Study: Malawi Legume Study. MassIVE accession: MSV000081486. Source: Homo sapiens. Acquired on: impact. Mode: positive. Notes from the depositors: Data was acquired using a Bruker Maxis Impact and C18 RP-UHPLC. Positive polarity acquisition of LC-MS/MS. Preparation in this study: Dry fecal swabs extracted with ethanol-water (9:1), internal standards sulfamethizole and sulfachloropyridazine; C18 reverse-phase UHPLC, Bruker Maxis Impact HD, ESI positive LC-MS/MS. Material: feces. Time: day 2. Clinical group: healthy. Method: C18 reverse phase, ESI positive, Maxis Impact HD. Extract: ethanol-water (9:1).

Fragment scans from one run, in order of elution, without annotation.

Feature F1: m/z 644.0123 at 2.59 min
644.014 [100]
641.522 [11]
599.148 [8]
531.570 [8]
485.530 [9]
469.354 [9]
426.985 [11]
421.506 [8]
375.418 [8]
84.082 [10]

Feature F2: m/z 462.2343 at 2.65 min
447.976 [51]
432.239 [52]
420.189 [51]
416.174 [51]
398.973 [52]
385.012 [100]
322.065 [48]
320.981 [49]
216.098 [49]
161.101 [56]

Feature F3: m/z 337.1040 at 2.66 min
337.106 [100]
327.059 [9]
285.944 [6]
274.149 [7]
236.750 [6]
194.085 [9]
189.153 [7]
183.140 [6]
159.006 [6]
86.097 [8]

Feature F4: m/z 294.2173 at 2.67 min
294.214 [100]
285.037 [11]
277.193 [23]
252.089 [11]
235.096 [10]
206.116 [49]
183.145 [9]
178.016 [8]
132.982 [10]
91.054 [10]

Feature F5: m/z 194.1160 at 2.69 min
194.116 [100]
188.975 [9]
175.143 [8]
175.040 [10]
173.152 [7]
168.986 [7]
168.945 [8]
152.058 [9]
149.095 [13]
135.046 [11]

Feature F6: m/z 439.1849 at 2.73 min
439.191 [100]
422.153 [21]
327.176 [27]
323.088 [30]
294.214 [35]
292.204 [21]
256.063 [63]
204.105 [42]
201.056 [21]
147.043 [62]

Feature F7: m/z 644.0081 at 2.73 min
644.017 [100]
540.365 [15]
510.128 [12]
445.948 [10]
435.465 [12]
280.055 [10]
279.147 [10]
167.133 [17]
157.104 [11]
90.975 [11]

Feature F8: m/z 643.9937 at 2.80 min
526.761 [69]
526.462 [100]
485.735 [88]
470.210 [76]
469.105 [81]
460.492 [69]
439.060 [81]
250.159 [71]
138.989 [69]
120.081 [76]

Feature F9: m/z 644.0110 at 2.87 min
644.008 [100]
571.497 [11]
529.620 [9]
392.215 [9]
334.824 [10]
334.097 [9]
221.014 [9]
157.097 [10]
137.077 [11]
86.098 [11]

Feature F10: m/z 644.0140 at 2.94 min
644.010 [100]
641.000 [14]
607.176 [11]
548.921 [13]
543.774 [12]
431.225 [11]
341.152 [11]
337.106 [19]
327.223 [11]
278.150 [11]

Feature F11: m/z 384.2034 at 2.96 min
384.199 [63]
330.160 [10]
265.941 [10]
261.130 [26]
260.129 [100]
260.100 [11]
236.186 [10]
219.103 [10]
194.049 [10]
120.078 [13]

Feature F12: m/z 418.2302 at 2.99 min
418.236 [100]
355.124 [9]
329.071 [8]
314.162 [8]
305.959 [9]
295.157 [22]
294.157 [83]
293.146 [25]
193.098 [14]
129.094 [8]

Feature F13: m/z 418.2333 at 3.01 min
418.230 [100]
416.207 [10]
351.086 [9]
333.115 [10]
295.158 [24]
294.158 [56]
293.152 [20]
233.134 [9]
193.101 [26]
148.076 [10]

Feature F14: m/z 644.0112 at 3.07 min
644.010 [100]
623.606 [13]
601.640 [12]
600.695 [13]
560.013 [11]
452.894 [11]
449.530 [13]
359.140 [10]
351.968 [12]
226.013 [11]

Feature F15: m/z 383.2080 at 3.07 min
383.209 [71]
261.127 [8]
260.129 [48]
259.132 [100]
258.133 [6]
214.129 [14]
200.118 [8]
184.090 [8]
173.106 [6]
114.099 [6]

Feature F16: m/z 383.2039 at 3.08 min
383.208 [98]
290.039 [5]
261.135 [11]
260.130 [73]
259.130 [100]
258.121 [5]
200.121 [8]
198.100 [5]
186.101 [12]
169.081 [9]

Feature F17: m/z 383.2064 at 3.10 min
383.209 [58]
261.134 [12]
260.132 [33]
259.131 [100]
201.110 [8]
200.118 [11]
199.106 [8]
198.114 [8]
186.109 [10]
184.085 [6]

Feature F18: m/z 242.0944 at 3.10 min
242.093 [100]
230.024 [8]
223.082 [8]
205.035 [8]
204.077 [8]
199.855 [10]
198.023 [8]
197.014 [23]
192.015 [8]
137.058 [13]

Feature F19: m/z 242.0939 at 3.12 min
242.093 [100]
235.013 [6]
212.084 [8]
212.059 [5]
197.013 [8]
184.063 [5]
183.102 [5]
178.999 [10]
138.060 [7]
137.058 [24]

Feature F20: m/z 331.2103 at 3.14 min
331.209 [100]
329.198 [14]
329.159 [4]
286.982 [5]
272.128 [4]
265.147 [4]
263.207 [5]
236.987 [4]
209.105 [4]
149.062 [7]

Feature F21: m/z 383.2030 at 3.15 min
272.120 [5]
260.137 [25]
259.132 [100]
259.094 [4]
258.129 [6]
244.111 [15]
214.135 [7]
209.912 [4]
200.120 [9]
186.100 [9]

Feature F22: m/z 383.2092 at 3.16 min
383.210 [65]
260.136 [14]
259.132 [100]
258.122 [4]
244.108 [4]
214.139 [4]
200.120 [6]
197.106 [6]
186.099 [6]
164.068 [5]

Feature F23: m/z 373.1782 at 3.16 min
353.254 [62]
347.999 [93]
339.001 [91]
279.115 [87]
242.091 [58]
204.062 [75]
183.034 [58]
156.994 [89]
135.088 [100]
105.033 [62]

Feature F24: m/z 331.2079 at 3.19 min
331.211 [100]
329.186 [13]
312.107 [10]
301.117 [12]
257.087 [9]
249.059 [9]
227.126 [9]
210.115 [10]
175.037 [9]
149.058 [8]

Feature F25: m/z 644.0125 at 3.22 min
644.009 [100]
641.032 [10]
640.988 [15]
572.028 [10]
490.143 [9]
428.054 [10]
375.842 [9]
355.090 [9]
183.093 [9]
112.112 [9]

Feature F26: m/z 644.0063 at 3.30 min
644.012 [100]
434.523 [9]
411.944 [11]
407.200 [17]
365.026 [10]
284.929 [10]
260.030 [11]
256.162 [9]
203.120 [11]
189.051 [9]

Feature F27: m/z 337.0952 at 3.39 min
335.144 [50]
327.163 [57]
303.178 [59]
302.045 [81]
281.008 [59]
277.083 [50]
272.068 [100]
256.100 [60]
238.044 [72]
166.089 [76]

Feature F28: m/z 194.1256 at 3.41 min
177.102 [20]
170.975 [28]
149.127 [20]
143.035 [29]
135.044 [100]
131.092 [33]
127.014 [23]
124.109 [38]
122.973 [21]
112.084 [22]

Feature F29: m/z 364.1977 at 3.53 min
280.034 [5]
277.098 [6]
275.144 [5]
238.106 [100]
238.046 [5]
192.066 [5]
164.071 [6]
150.056 [41]
134.059 [6]
86.085 [5]

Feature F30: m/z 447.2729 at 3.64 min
447.269 [38]
431.342 [24]
430.332 [100]
414.107 [6]
364.340 [7]
309.716 [6]
256.214 [7]
161.133 [8]
147.116 [8]
128.072 [10]

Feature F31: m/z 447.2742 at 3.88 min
445.227 [98]
432.242 [75]
423.168 [82]
397.448 [77]
396.096 [100]
369.204 [77]
365.224 [95]
171.121 [73]
142.951 [77]
124.117 [73]

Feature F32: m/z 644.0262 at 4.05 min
575.755 [89]
542.143 [79]
509.260 [100]
436.980 [92]
374.107 [79]
340.168 [84]
337.178 [95]
323.086 [84]
237.049 [84]
231.085 [84]

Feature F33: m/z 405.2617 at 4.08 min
405.268 [100]
393.133 [13]
387.263 [12]
369.235 [26]
366.712 [13]
332.094 [14]
325.227 [14]
254.166 [15]
227.897 [12]
145.094 [16]

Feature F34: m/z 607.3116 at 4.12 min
607.319 [57]
605.305 [12]
480.229 [11]
447.161 [11]
357.147 [27]
340.143 [14]
291.168 [65]
167.087 [16]
166.086 [100]
148.073 [55]

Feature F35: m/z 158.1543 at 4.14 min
158.151 [100]
153.972 [6]
147.964 [10]
128.949 [8]
125.001 [16]
120.950 [6]
115.958 [7]
114.966 [8]
103.097 [6]
102.090 [6]

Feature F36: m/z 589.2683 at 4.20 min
587.295 [83]
509.187 [30]
466.231 [37]
465.225 [62]
464.216 [100]
348.200 [40]
346.197 [96]
343.165 [75]
333.188 [46]
299.134 [35]

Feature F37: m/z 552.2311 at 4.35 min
531.213 [15]
529.212 [100]
512.207 [12]
511.204 [36]
493.194 [23]
431.253 [25]
414.240 [15]
413.234 [44]
396.219 [11]
395.211 [11]

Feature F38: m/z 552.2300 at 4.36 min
530.224 [22]
529.214 [100]
511.204 [36]
493.190 [12]
432.250 [13]
431.248 [19]
414.239 [19]
413.236 [39]
396.231 [15]
395.226 [20]

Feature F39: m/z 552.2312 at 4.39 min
531.198 [21]
529.213 [100]
512.209 [18]
511.203 [53]
493.188 [38]
431.250 [21]
414.243 [35]
413.238 [53]
396.235 [17]
395.225 [26]

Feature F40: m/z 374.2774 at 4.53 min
374.277 [9]
356.267 [30]
355.263 [100]
337.253 [6]
254.202 [7]
245.153 [8]
239.179 [11]
213.163 [9]
199.148 [7]
159.116 [6]

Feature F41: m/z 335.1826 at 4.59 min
335.182 [100]
319.226 [14]
228.905 [16]
223.061 [14]
213.000 [14]
173.000 [15]
158.924 [13]
150.061 [14]
149.064 [16]
116.010 [19]

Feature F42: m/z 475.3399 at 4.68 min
475.341 [100]
472.319 [6]
450.778 [6]
449.273 [5]
392.153 [5]
376.977 [5]
359.003 [5]
215.175 [6]
207.137 [5]
145.105 [5]

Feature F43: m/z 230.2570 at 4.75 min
224.936 [71]
213.238 [100]
210.925 [94]
202.012 [74]
171.105 [65]
163.970 [82]
154.977 [62]
124.090 [59]
121.100 [82]
102.975 [71]

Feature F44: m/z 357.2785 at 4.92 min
357.277 [100]
355.262 [9]
261.183 [6]
247.173 [8]
215.181 [8]
203.182 [6]
147.120 [8]
133.100 [6]
119.084 [8]
85.027 [8]

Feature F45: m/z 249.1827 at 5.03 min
249.181 [100]
242.115 [18]
231.073 [10]
227.084 [10]
226.955 [9]
214.071 [7]
210.034 [10]
177.988 [12]
118.065 [9]
83.088 [7]

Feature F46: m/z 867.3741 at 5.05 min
587.330 [10]
459.257 [11]
454.170 [34]
453.166 [100]
437.191 [10]
432.681 [10]
390.896 [11]
250.916 [11]
230.081 [10]
194.998 [10]

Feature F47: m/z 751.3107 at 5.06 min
638.169 [12]
634.320 [9]
588.785 [12]
440.210 [11]
439.224 [12]
438.318 [11]
438.195 [28]
437.193 [100]
397.449 [9]
338.861 [10]

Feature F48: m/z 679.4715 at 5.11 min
679.463 [100]
605.926 [15]
579.021 [11]
482.178 [10]
327.118 [12]
297.130 [12]
261.082 [13]
257.012 [13]
207.081 [10]
187.236 [14]

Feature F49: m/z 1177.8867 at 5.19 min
787.599 [5]
786.597 [17]
785.593 [34]
749.576 [2]
376.294 [3]
375.289 [11]
359.283 [3]
358.283 [27]
357.279 [100]
339.267 [3]

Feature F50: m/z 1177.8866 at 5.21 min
787.591 [4]
786.596 [22]
785.595 [26]
376.293 [4]
375.288 [8]
359.283 [3]
358.284 [26]
357.279 [100]
339.270 [4]
207.141 [3]

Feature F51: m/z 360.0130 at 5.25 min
358.293 [100]
357.277 [6]
337.208 [7]
162.134 [6]
161.132 [7]
136.118 [6]
121.102 [6]
85.028 [30]
82.074 [9]
81.069 [9]

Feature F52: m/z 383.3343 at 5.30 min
383.331 [100]
381.246 [14]
381.131 [25]
255.212 [16]
215.186 [17]
147.117 [13]
134.110 [12]
133.097 [14]
127.113 [14]
95.088 [13]

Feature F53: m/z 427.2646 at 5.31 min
425.260 [15]
414.501 [12]
408.660 [11]
408.257 [10]
387.463 [10]
365.198 [10]
286.249 [19]
285.239 [100]
254.245 [12]
164.003 [10]

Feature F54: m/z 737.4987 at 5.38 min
734.425 [89]
701.608 [100]
692.334 [89]
640.737 [81]
481.066 [92]
437.204 [97]
317.218 [94]
304.251 [78]
184.076 [89]
95.084 [97]

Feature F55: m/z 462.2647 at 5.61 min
462.260 [100]
440.028 [17]
419.217 [83]
402.001 [11]
342.898 [13]
317.847 [16]
208.074 [10]
164.078 [10]
137.099 [11]
133.101 [12]

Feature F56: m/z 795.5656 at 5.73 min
723.240 [40]
657.638 [46]
580.215 [40]
535.216 [43]
498.247 [43]
386.033 [40]
367.344 [100]
205.129 [50]
200.996 [41]
142.942 [46]

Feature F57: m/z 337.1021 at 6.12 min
337.103 [100]
335.228 [6]
319.329 [5]
315.150 [5]
314.143 [7]
283.148 [15]
276.833 [5]
275.149 [7]
236.091 [5]
227.079 [8]

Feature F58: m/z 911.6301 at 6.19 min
911.633 [100]
754.688 [4]
692.224 [5]
630.335 [5]
570.267 [5]
454.293 [7]
437.168 [4]
337.104 [6]
104.106 [10]
86.096 [6]

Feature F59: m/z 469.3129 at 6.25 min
467.440 [9]
467.311 [54]
450.304 [9]
328.295 [14]
327.291 [100]
296.292 [18]
295.326 [9]
213.115 [13]
133.103 [9]
85.030 [9]

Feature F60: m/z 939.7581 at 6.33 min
641.494 [11]
640.492 [36]
639.489 [100]
376.247 [5]
375.243 [18]
358.236 [9]
357.232 [43]
345.237 [13]
340.225 [7]
339.222 [36]
